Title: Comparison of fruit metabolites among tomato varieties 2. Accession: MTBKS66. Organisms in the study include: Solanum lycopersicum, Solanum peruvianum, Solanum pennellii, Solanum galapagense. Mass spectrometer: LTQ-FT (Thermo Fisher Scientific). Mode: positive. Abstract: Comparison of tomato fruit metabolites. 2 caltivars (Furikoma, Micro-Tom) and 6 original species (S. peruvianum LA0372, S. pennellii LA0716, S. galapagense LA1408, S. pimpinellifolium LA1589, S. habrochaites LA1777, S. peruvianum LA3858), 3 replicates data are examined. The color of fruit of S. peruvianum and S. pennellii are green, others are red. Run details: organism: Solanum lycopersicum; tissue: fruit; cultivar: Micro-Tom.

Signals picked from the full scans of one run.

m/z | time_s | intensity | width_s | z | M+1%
517.155 | 900 | 2.1e4 | 7 | - | -
381.035 | 900 | 1.5e4 | 11 | - | -
308.001 | 900 | 1.2e4 | 53 | - | -
336.165 | 900 | 1.0e4 | 9 | - | -
1103.665 | 900 | 3.2e3 | 11 | - | -
810.934 | 902 | 1.1e4 | 47 | 2 | 72
611.275 | 902 | 6.0e3 | 25 | - | -
834.410 | 902 | 5.7e3 | 7 | - | -
207.159 | 904 | 1.1e4 | 7 | - | -
377.042 | 906 | 4.6e4 | 9 | - | -
610.303 | 906 | 5.0e3 | 25 | - | -
142.097 | 907 | 3.5e4 | 27 | - | -
525.137 | 907 | 2.6e4 | 7 | - | -
249.206 | 907 | 2.5e4 | 12 | - | -
612.208 | 907 | 7.7e3 | 94 | - | -
380.042 | 909 | 4.4e3 | 22 | - | -
822.303 | 911 | 4.2e4 | 11 | 1 | 34
1495.770 | 911 | 8.0e3 | 15 | - | -
217.040 | 911 | 7.8e3 | 6 | - | -
541.281 | 913 | 1.0e4 | 19 | - | -
377.041 | 915 | 5.5e4 | 22 | - | -
376.042 | 915 | 2.4e4 | 80 | - | -
607.264 | 915 | 6.6e3 | 15 | - | -
540.938 | 915 | 5.9e3 | 15 | - | -
458.159 | 917 | 3.2e4 | 7 | - | -
810.877 | 917 | 1.0e4 | 21 | - | -
394.164 | 919 | 3.7e4 | 7 | - | -
187.144 | 919 | 1.2e4 | 11 | - | -
309.998 | 919 | 9.8e3 | 46 | - | -
834.407 | 919 | 9.1e3 | 27 | - | -
718.201 | 920 | 4.7e4 | 9 | - | -
325.113 | 920 | 6.2e3 | 40 | - | -
610.273 | 922 | 2.8e4 | 125 | - | -
394.164 | 924 | 4.6e4 | 8 | - | -
446.148 | 924 | 2.3e4 | 7 | - | -
143.118 | 924 | 1.1e4 | 37 | - | -
235.182 | 925 | 2.1e4 | 7 | - | -
1124.678 | 925 | 7.2e3 | 38 | - | -
142.097 | 927 | 3.1e4 | 10 | - | -
267.236 | 927 | 5.3e3 | 19 | - | -
